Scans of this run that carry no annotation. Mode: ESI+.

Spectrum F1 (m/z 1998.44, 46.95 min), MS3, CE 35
1998.74 0.74; 1996.35 0.69; 1990.68 0.26; 1966.02 0.27; 1964.35 1.00; 1960.45 0.20; 1946.49 0.26; 1938.48 0.16; 1927.22 0.25; 1926.62 0.14

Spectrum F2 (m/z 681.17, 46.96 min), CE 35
519.13 1.00; 433.06 0.04; 271.16 0.42

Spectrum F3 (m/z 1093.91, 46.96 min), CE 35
1077.67 0.60; 1075.68 0.52; 1073.68 0.46; 1032.91 1.00; 1005.92 0.60; 964.71 0.46; 958.08 0.45; 949.81 0.54; 873.06 0.37; 847.00 0.39

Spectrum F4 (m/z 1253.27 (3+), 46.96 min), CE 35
1996.31 0.25; 1993.19 0.86; 1984.55 0.49; 1971.64 0.39; 1969.37 1.00; 1952.43 0.27; 1908.82 0.27; 1898.41 0.40; 1890.90 0.30; 1671.25 0.35

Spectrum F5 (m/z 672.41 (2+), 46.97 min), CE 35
655.31 1.00; 641.98 0.02; 619.93 0.03; 610.77 0.05; 588.77 0.04; 566.85 0.03

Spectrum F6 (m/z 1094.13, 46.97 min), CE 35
1074.26 0.20; 1051.18 0.20; 1035.69 0.23; 1007.84 0.23; 1001.85 0.20; 995.77 1.00; 977.74 0.47; 932.64 0.31; 911.37 0.27; 782.62 0.19

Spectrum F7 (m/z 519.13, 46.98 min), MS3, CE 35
433.02 0.13; 271.09 1.00

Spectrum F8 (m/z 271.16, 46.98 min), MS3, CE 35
253.15 0.57; 243.01 0.49; 229.00 0.10; 225.24 0.10; 215.14 1.00; 203.23 0.11; 197.18 0.14; 186.97 0.14; 152.92 0.50; 149.00 0.17

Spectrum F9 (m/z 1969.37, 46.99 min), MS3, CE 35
1964.88 1.00; 1960.09 0.63; 1953.08 0.38; 1944.50 0.97; 1939.52 0.40; 1930.02 0.31; 1906.01 0.70; 1887.69 0.27; 1816.67 0.32; 1788.98 0.47

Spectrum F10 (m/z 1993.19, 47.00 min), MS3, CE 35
1993.09 0.68; 1978.64 0.57; 1969.97 0.66; 1959.11 0.88; 1957.89 1.00; 1954.59 0.25; 1940.63 0.82; 1938.83 0.32; 1931.70 0.70; 1897.51 0.19

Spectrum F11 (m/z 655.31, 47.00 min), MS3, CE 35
633.39 1.00; 611.32 0.31; 602.40 0.18; 601.23 0.21; 580.48 0.15; 533.58 0.14; 470.41 0.23; 459.33 0.37; 415.33 0.19; 283.23 0.41

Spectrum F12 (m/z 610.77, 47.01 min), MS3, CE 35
601.56 0.26; 588.52 0.28; 478.47 0.13; 441.32 0.28; 432.05 1.00; 399.36 0.20; 359.80 0.46; 192.44 0.21

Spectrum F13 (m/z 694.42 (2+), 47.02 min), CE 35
677.35 1.00; 655.09 0.04; 641.93 0.03; 632.98 0.07; 588.81 0.03; 544.66 0.02

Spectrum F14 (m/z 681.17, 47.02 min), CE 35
519.11 1.00; 271.09 0.46

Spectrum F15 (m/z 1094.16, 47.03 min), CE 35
1079.01 0.35; 1077.83 0.46; 1076.56 0.26; 1057.99 1.00; 995.63 0.53; 943.78 0.35; 905.70 0.42; 847.56 0.31; 627.02 0.26; 503.91 0.36

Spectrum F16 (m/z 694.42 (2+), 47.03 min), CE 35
677.50 1.00; 663.65 0.03; 655.20 0.03; 633.11 0.05; 611.15 0.02; 588.94 0.02

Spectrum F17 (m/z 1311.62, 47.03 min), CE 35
1291.57 0.43; 1284.12 0.47; 1280.90 1.00; 1279.75 0.70; 1278.27 0.85; 1267.01 0.39; 1215.21 0.69; 1049.49 0.44; 953.74 0.42; 906.50 0.38

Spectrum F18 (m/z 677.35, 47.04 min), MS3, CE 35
655.41 1.00; 633.38 0.83; 624.41 0.27; 611.13 0.28; 602.54 0.46; 513.14 0.26; 492.25 0.24; 463.34 0.29; 316.35 0.33; 294.25 0.24

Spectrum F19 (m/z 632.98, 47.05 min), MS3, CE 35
610.77 1.00; 608.50 0.25; 579.77 0.78; 567.25 0.33; 544.49 0.36; 514.42 0.17; 456.88 0.11; 411.20 0.37

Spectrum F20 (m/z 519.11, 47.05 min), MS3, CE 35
500.76 0.02; 433.09 0.08; 271.08 1.00

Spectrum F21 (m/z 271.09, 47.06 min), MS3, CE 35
253.02 0.36; 243.11 0.24; 225.28 0.21; 215.19 1.00; 197.30 0.04; 152.89 0.45; 148.97 0.39; 118.72 0.07; 104.92 0.04

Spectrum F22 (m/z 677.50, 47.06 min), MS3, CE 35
655.28 1.00; 633.25 0.29; 624.42 0.69; 611.27 0.39; 507.48 0.39; 404.48 0.41; 371.17 0.38; 327.18 0.34; 316.14 0.47; 283.30 0.35

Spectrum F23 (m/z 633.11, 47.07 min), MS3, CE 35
588.78 0.71; 580.21 0.30; 547.66 0.25; 519.42 0.64; 492.43 1.00; 457.20 0.53; 360.25 0.71; 317.74 0.29; 242.18 0.24; 235.63 0.64

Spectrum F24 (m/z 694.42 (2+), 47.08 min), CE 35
677.33 1.00; 663.99 0.03; 655.12 0.02; 641.83 0.02; 633.16 0.05; 610.86 0.03; 588.78 0.04

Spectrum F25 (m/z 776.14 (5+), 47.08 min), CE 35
1988.24 0.07; 1975.91 0.06; 952.65 0.06; 951.94 0.27; 945.09 1.00; 941.42 0.08; 940.62 0.05; 937.28 0.20; 936.68 0.11; 927.12 0.08

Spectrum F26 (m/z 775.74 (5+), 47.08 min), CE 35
1996.25 0.32; 1993.24 0.10; 1956.46 0.08; 951.76 0.28; 944.82 1.00; 941.48 0.05; 940.71 0.11; 936.94 0.27; 927.12 0.13; 756.05 0.05

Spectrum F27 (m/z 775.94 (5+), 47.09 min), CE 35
1977.67 0.03; 952.05 0.24; 944.94 1.00; 941.52 0.06; 940.71 0.04; 938.19 0.03; 936.92 0.38; 927.24 0.14; 760.63 0.03; 749.75 0.03

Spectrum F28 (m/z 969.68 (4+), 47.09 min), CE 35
1945.87 0.42; 1877.85 0.27; 1259.81 0.33; 1202.03 0.60; 1201.26 1.00; 1192.03 0.25; 958.31 0.23; 944.99 0.43; 923.30 0.94; 918.84 0.19

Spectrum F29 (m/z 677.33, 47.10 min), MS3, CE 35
655.16 0.98; 633.31 1.00; 624.35 0.36; 558.23 0.45; 536.30 0.87; 513.96 0.33; 415.26 0.32; 371.08 0.42; 272.12 0.33; 238.98 0.36

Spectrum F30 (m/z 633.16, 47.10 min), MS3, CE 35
610.99 0.93; 589.51 1.00; 500.79 0.38; 433.90 0.41; 223.26 0.57

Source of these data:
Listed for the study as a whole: food metagenome, blank sample
Instrument: LTQ-FT (Thermo Fisher Scientific)
Sample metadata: organism: food metagenome; food: Pork hum
Project: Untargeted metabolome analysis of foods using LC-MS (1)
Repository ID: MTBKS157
